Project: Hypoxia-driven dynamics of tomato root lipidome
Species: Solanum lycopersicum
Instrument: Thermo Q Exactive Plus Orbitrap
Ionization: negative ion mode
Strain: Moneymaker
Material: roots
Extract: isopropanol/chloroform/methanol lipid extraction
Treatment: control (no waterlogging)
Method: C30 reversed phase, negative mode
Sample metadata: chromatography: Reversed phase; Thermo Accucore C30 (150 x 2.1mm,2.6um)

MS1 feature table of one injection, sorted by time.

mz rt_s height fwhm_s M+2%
112.9448 949 1.7e5 9 -
134.9205 949 5.7e4 33 -
113.9248 950 2.8e5 5 -
117.9176 950 1.8e5 36 -
100.9245 950 1.7e5 51 -
138.0184 950 1.2e5 102 -
101.9399 950 6.3e4 11 -
113.0239 952 1.2e5 7 -
113.0229 954 2.1e5 14 -
112.9804 956 1.7e5 15 -
133.9223 956 2.5e5 40 -
113.9248 957 3.0e5 7 -
844.6072 957 2.6e5 14 13
112.9459 957 1.6e5 4 -
112.9801 957 1.9e5 17 -
738.5502 958 8.4e4 12 -
826.5603 958 9.9e4 12 -
589.4836 959 1.2e5 12 -
160.8915 960 5.5e4 20 -
666.5289 961 6.9e4 11 -
598.5417 961 6.5e4 5 -
856.6071 962 2.2e5 11 19
547.3614 962 9.5e4 42 -
158.9897 963 1.2e5 76 -
113.0227 964 1.9e5 7 -
756.5549 964 1.7e5 11 16
121.0281 964 1.5e5 88 -
197.9624 964 8.0e4 28 -
157.0495 964 6.4e4 144 -
832.6072 965 3.4e5 11 14
118.9227 965 3.1e5 5 -
801.5734 965 1.1e5 13 -
794.5707 965 7.3e4 8 16
133.9223 965 2.6e5 10 -
112.9457 965 1.7e5 7 -
113.9248 968 3.1e5 10 -
131.9143 968 1.6e5 22 -
118.9228 968 3.4e5 5 -
117.9176 968 2.3e5 13 -
112.9804 969 1.8e5 22 -
130.9276 971 1.3e5 29 -
113.0232 972 2.0e5 5 -
535.4154 972 1.5e5 10 12
816.5668 973 1.1e5 13 -
100.9244 975 1.9e5 5 -
115.9151 975 6.4e4 19 -
113.9248 975 3.6e5 4 -
131.9143 975 1.7e5 8 -
501.3948 977 6.0e4 8 -
134.8933 977 3.2e5 4 -
118.9228 977 3.2e5 9 -
101.9322 977 2.2e5 34 -
827.5900 977 2.0e5 10 -
259.9005 977 1.4e5 32 -
136.8903 977 1.0e5 31 -
335.8559 977 5.4e4 38 -
113.0225 978 2.1e5 7 -
113.9248 979 3.6e5 3 -
100.9244 980 2.0e5 5 -
112.9799 980 1.9e5 5 -
113.9248 981 4.1e5 7 -
115.8785 981 5.8e4 26 -
115.9154 981 5.7e4 20 -
763.5492 982 9.1e4 10 15
159.8928 982 6.8e4 39 -
160.9343 984 8.0e4 26 -
117.9176 985 2.4e5 17 -
118.9227 986 4.1e5 7 -
133.9223 986 3.3e5 35 -
200.8581 986 2.0e5 32 -
131.9143 986 1.8e5 29 -
112.9803 986 1.7e5 10 -
190.9203 986 8.7e4 55 -
102.9304 986 5.7e4 37 -
142.9277 986 3.9e5 60 -
149.9357 986 3.4e5 58 -
114.9326 986 2.3e5 58 -
130.9276 986 1.5e5 31 -
210.9158 986 1.0e5 55 -
199.8503 986 9.6e4 42 -
115.0386 986 5.4e4 92 -
336.8555 987 9.7e4 33 -
117.9176 988 2.6e5 10 -
303.8983 988 1.1e5 55 -
113.0233 988 1.9e5 7 -
118.9351 988 1.0e5 59 -
115.9152 988 6.1e4 10 -
112.9464 989 1.1e5 9 -
113.9248 989 3.8e5 4 -
756.5547 989 3.0e5 11 -
256.9060 990 7.1e4 10 -
156.8937 990 7.1e4 59 -
158.9675 990 6.2e4 35 -
206.8826 990 5.7e4 30 -
113.0225 991 1.9e5 4 -
585.3770 991 6.7e4 9 -
115.9591 991 6.1e4 14 -
330.8567 991 6.0e4 34 -
113.9248 991 4.1e5 8 -
115.9152 992 5.5e4 19 -
214.9086 992 5.4e4 28 -
112.9803 993 1.7e5 13 -
112.9808 993 1.6e5 7 -
112.9449 993 1.6e5 24 -
770.5615 993 1.3e5 11 -
112.9906 993 5.6e4 26 -
100.9245 994 2.0e5 6 -
228.9937 994 8.9e4 421 -
101.9226 994 6.7e4 56 -
118.9227 995 3.5e5 5 -
333.8558 995 7.7e4 29 -
334.8545 995 6.1e4 36 -
112.9461 995 1.5e5 3 -
113.0238 995 1.4e5 2 -
744.5550 998 8.3e4 9 -
173.9252 998 1.1e5 82 -
100.9245 999 1.8e5 2 -
294.9501 999 6.5e4 24 -
118.9229 999 3.2e5 5 -
113.0226 999 2.0e5 3 -
257.9084 999 9.5e4 67 -
227.9814 999 5.3e4 60 -
112.9800 1001 2.1e5 6 -
828.5910 1001 7.0e4 8 -
112.9804 1002 1.8e5 11 -
112.9457 1002 1.7e5 4 -
827.5895 1002 1.2e5 10 -
113.0230 1004 1.8e5 7 -
113.0237 1007 1.5e5 3 -
116.9195 1008 4.7e5 2 -
113.0223 1008 2.3e5 3 -
112.9802 1008 1.8e5 10 -
180.9722 1008 8.5e4 24 -
858.6229 1008 5.8e4 11 -
991.6573 1009 1.0e5 11 19
112.9453 1010 1.7e5 10 -
722.5551 1011 1.4e5 11 12
654.5677 1011 8.4e4 11 -
756.5546 1012 1.0e5 11 16
112.9463 1013 1.1e5 3 -
146.9222 1013 9.8e4 38 -
342.8548 1013 9.6e4 16 -
117.9176 1014 1.8e5 11 -
294.9501 1014 6.6e4 10 -
117.9349 1014 4.7e5 4 -
248.9601 1014 3.4e5 22 -
134.8933 1015 4.8e5 5 -
929.6374 1015 1.2e5 9 -
280.8981 1015 6.1e4 11 -
928.6341 1016 2.2e5 9 -
112.9461 1016 1.1e5 3 -
937.5335 1016 7.5e4 7 -
148.9176 1016 7.2e4 71 -
158.9673 1016 5.4e4 12 -
974.6237 1017 2.4e5 12 32
113.0236 1017 1.2e5 3 -
341.8571 1017 9.1e4 11 -
637.5048 1018 5.4e4 7 -
136.8903 1019 1.9e5 21 -
681.5118 1019 1.1e5 10 14
749.4996 1019 6.4e4 12 -
149.9357 1019 3.5e5 23 -
113.9248 1019 3.0e5 17 -
261.9140 1019 9.0e4 15 -
112.9807 1020 1.3e5 5 -
159.0386 1020 5.5e4 8 -
113.0227 1020 1.7e5 7 -
100.9244 1021 1.8e5 22 -
135.8935 1021 6.7e4 19 -
112.9807 1022 1.5e5 3 -
176.9123 1023 1.1e5 2 -
112.9449 1025 1.6e5 3 -
932.6750 1025 2.9e5 11 18
714.5066 1025 8.9e4 8 -
158.9896 1027 9.8e4 10 -
130.9277 1029 1.4e5 8 -
752.5655 1029 5.6e4 13 -
131.0337 1030 1.1e5 522 -
158.9095 1030 5.4e4 13 -
113.9248 1031 3.6e5 6 -
145.0494 1031 2.1e5 399 -
112.9454 1031 1.9e5 18 -
158.9897 1031 1.1e5 28 -
842.5850 1031 9.2e4 21 -
158.9676 1031 6.2e4 21 -
156.9799 1032 4.7e5 101 -
149.9357 1032 3.4e5 84 -
100.9245 1032 2.3e5 21 -
112.9874 1032 1.7e5 53 -
210.9158 1032 9.7e4 16 -
115.9149 1032 6.4e4 8 -
102.9304 1032 6.4e4 13 -
870.6228 1032 6.1e4 11 22
143.0337 1032 5.8e4 133 -
258.9006 1032 4.5e5 29 -
112.9800 1032 1.9e5 12 -
199.8503 1032 7.2e4 15 -
158.9687 1032 5.6e4 23 -
112.9974 1032 5.3e4 5 -
113.9248 1033 4.1e5 8 -
259.9005 1033 9.4e4 28 -
118.9228 1034 4.1e5 14 -
142.9277 1034 3.5e5 22 -
303.8983 1034 9.2e4 16 -
330.8568 1034 8.0e4 12 -
115.8786 1034 5.8e4 12 -
133.9223 1035 3.4e5 34 -
187.8879 1035 7.1e4 20 -
333.8558 1035 6.4e4 15 -
100.9446 1035 6.0e4 11 -
112.9802 1035 1.8e5 6 -
117.9177 1036 2.5e5 28 -
145.9300 1036 2.2e5 99 -
130.9277 1036 1.6e5 12 -
147.9200 1036 8.2e4 251 -
115.9150 1036 6.2e4 12 -
127.0387 1036 5.4e4 17 -
131.9143 1036 1.8e5 22 -
200.8581 1036 1.6e5 28 -
112.9444 1036 1.4e5 13 -
173.9252 1036 1.1e5 41 -
159.8928 1036 8.8e4 17 -
336.8555 1036 8.7e4 21 -
462.4035 1036 8.5e4 12 -
160.8915 1036 7.7e4 12 -
101.9400 1036 7.2e4 23 -
334.8546 1036 6.7e4 17 -
115.9590 1036 5.3e4 8 -
113.0231 1037 2.1e5 12 -
575.3925 1037 8.4e4 10 -
160.9343 1037 8.2e4 14 -
461.4000 1039 2.6e5 11 -
112.9467 1039 7.1e4 6 -
206.8826 1039 5.4e4 15 -
160.8914 1039 6.2e4 3 -
112.9803 1040 1.8e5 7 -
782.5701 1041 6.2e4 10 -
744.5551 1041 4.7e5 11 12
828.5760 1041 2.8e5 13 16
113.9248 1041 2.4e5 6 -
257.9084 1041 1.0e5 47 -
112.9803 1042 1.9e5 10 -
113.0222 1045 1.8e5 3 -
112.9803 1045 1.8e5 11 -
248.9602 1048 3.7e5 15 -
113.0227 1048 1.8e5 2 -
134.8937 1051 2.6e5 4 -
113.0227 1051 2.0e5 12 -
112.9463 1051 1.5e5 7 -
112.9808 1053 1.7e5 11 -
844.6517 1053 1.5e5 10 17
846.6226 1053 1.4e5 11 -
117.9176 1054 1.9e5 6 -
847.6261 1054 6.6e4 11 -
112.9802 1056 1.8e5 16 -
609.5576 1057 5.8e4 10 -
303.8983 1058 9.0e4 22 -
134.9205 1058 8.2e4 27 -
118.9228 1059 3.3e5 24 -
133.9223 1059 2.9e5 18 -
765.5285 1059 1.3e5 7 15
160.8915 1059 6.1e4 26 -
113.9248 1059 3.5e5 12 -
117.9177 1059 2.2e5 30 -
333.8558 1059 6.1e4 27 -
115.9235 1059 6.0e4 29 -
134.8933 1060 3.4e5 2 -
227.9814 1061 5.6e4 25 -
874.6624 1062 2.5e5 16 -
271.0159 1063 1.4e5 50 -
335.8559 1063 5.7e4 22 -
112.9457 1064 1.8e5 22 -
783.5738 1064 1.3e5 11 -
197.9624 1064 8.7e4 71 -
259.9005 1065 1.3e5 16 -
201.8583 1065 5.4e4 14 -
100.9244 1065 1.8e5 3 -
200.8581 1066 2.2e5 22 -
136.8903 1066 1.8e5 15 -
135.8935 1066 6.9e4 13 -
782.5705 1066 2.7e5 11 -
112.9800 1066 1.9e5 4 -
146.9222 1066 1.1e5 21 -
657.5828 1066 1.1e5 11 -
294.9502 1066 7.3e4 30 -
256.9061 1066 6.4e4 20 -
280.8982 1066 6.1e4 13 -
100.9245 1067 1.7e5 5 -
112.9802 1068 1.8e5 12 -
946.6908 1068 6.0e4 11 -
113.0239 1071 1.2e5 15 -
158.9897 1072 1.1e5 29 -
910.6237 1073 1.1e5 7 19
796.5862 1073 9.4e4 8 20
158.9679 1073 5.6e4 14 -
113.9248 1074 3.3e5 9 -
112.9802 1074 2.0e5 12 -
100.9245 1074 1.8e5 12 -
956.6132 1074 9.3e4 9 -
100.9446 1074 5.4e4 21 -
113.0229 1075 2.0e5 22 -
103.0386 1076 1.3e5 218 -
113.0230 1081 2.0e5 7 -
112.9802 1081 1.9e5 7 -
668.5837 1083 1.2e5 10 -
100.9244 1085 1.5e5 3 -
736.5710 1085 1.5e5 10 13
782.5610 1085 8.7e4 10 22
669.5872 1085 5.4e4 10 -
100.9245 1086 1.9e5 3 -
112.9448 1088 1.7e5 9 -
112.9808 1088 1.5e5 7 -
158.9896 1088 9.3e4 12 -
131.9143 1088 1.7e5 22 -
113.9248 1090 3.9e5 16 -
118.9227 1090 3.7e5 4 -
133.9223 1090 3.2e5 23 -
117.9177 1090 2.6e5 9 -
101.9322 1090 2.3e5 51 -
160.9172 1090 1.8e5 96 -
213.9101 1090 1.7e5 24 -
547.3616 1090 6.7e4 22 -
115.9150 1090 5.8e4 20 -
112.9801 1091 1.8e5 9 -
146.9206 1091 1.5e5 45 -
102.9305 1091 6.2e4 12 -
118.9229 1092 3.7e5 4 -
113.0228 1093 1.9e5 8 -
160.8915 1093 7.8e4 56 -
872.6373 1093 6.9e4 10 -
100.9245 1094 1.9e5 8 -
112.9798 1094 1.7e5 5 -
874.6629 1094 1.6e5 13 -
131.9143 1095 1.5e5 2 -
875.6660 1096 8.9e4 13 -
854.5914 1096 2.4e5 13 -
146.9222 1096 9.1e4 43 -
117.9177 1096 2.1e5 20 -
767.5847 1098 4.4e5 12 -
131.9143 1098 1.5e5 12 -
886.6452 1098 5.5e4 10 -
113.0228 1099 2.0e5 3 -
885.6420 1100 1.4e5 12 -
112.9802 1100 1.8e5 8 -
884.6387 1101 2.5e5 12 -
112.9446 1101 1.8e5 7 -
709.6142 1101 5.6e4 8 -
812.5714 1102 3.9e5 14 18
768.5879 1102 1.0e5 12 -
652.5863 1102 6.2e4 12 -
113.0231 1103 2.2e5 5 -
134.8933 1105 2.6e5 14 -
112.9804 1105 1.8e5 10 -
158.9897 1105 1.0e5 12 -
113.0235 1106 2.1e5 3 -
112.9457 1107 1.7e5 8 -
212.8489 1108 5.5e4 18 -
100.9245 1108 1.8e5 10 -
112.9461 1108 1.5e5 2 -
112.9801 1109 1.8e5 9 -
113.0225 1110 2.0e5 4 -
112.9450 1110 1.9e5 3 -
145.0858 1110 6.1e4 83 -
112.9801 1112 2.0e5 10 -
113.9248 1112 2.9e5 3 -
113.0231 1113 2.0e5 2 -
148.9176 1114 6.0e4 57 -
112.9465 1114 1.4e5 5 -
113.9248 1116 3.2e5 6 -
112.9453 1116 1.9e5 4 -
113.0218 1116 1.1e5 2 -
158.9897 1116 1.1e5 15 -
872.6383 1117 2.7e5 11 21
856.6513 1117 1.1e5 10 -
112.9802 1119 2.3e5 9 -
112.9453 1119 1.9e5 15 -
149.9357 1120 3.3e5 13 -
117.9237 1120 7.2e4 79 -
113.0228 1122 2.0e5 5 -
131.9143 1122 1.5e5 24 -
256.9060 1122 5.3e4 11 -
117.9176 1122 1.8e5 9 -
200.8581 1122 1.7e5 19 -
227.9814 1122 5.5e4 43 -
100.9245 1123 1.9e5 13 -
341.8572 1123 5.4e4 65 -
258.9006 1126 4.2e5 19 -
134.8933 1126 3.6e5 25 -
114.9884 1126 1.4e5 311 -
259.9005 1126 1.0e5 17 -
336.8555 1126 1.0e5 37 -
160.8915 1126 7.0e4 6 -
100.9446 1126 6.6e4 7 -
330.8569 1126 6.1e4 36 -
335.8559 1126 5.6e4 9 -
117.9177 1126 2.2e5 18 -
189.8882 1126 5.6e4 9 -
784.5861 1127 3.1e5 10 19
113.0228 1127 2.2e5 6 -
998.7218 1127 9.5e4 9 -
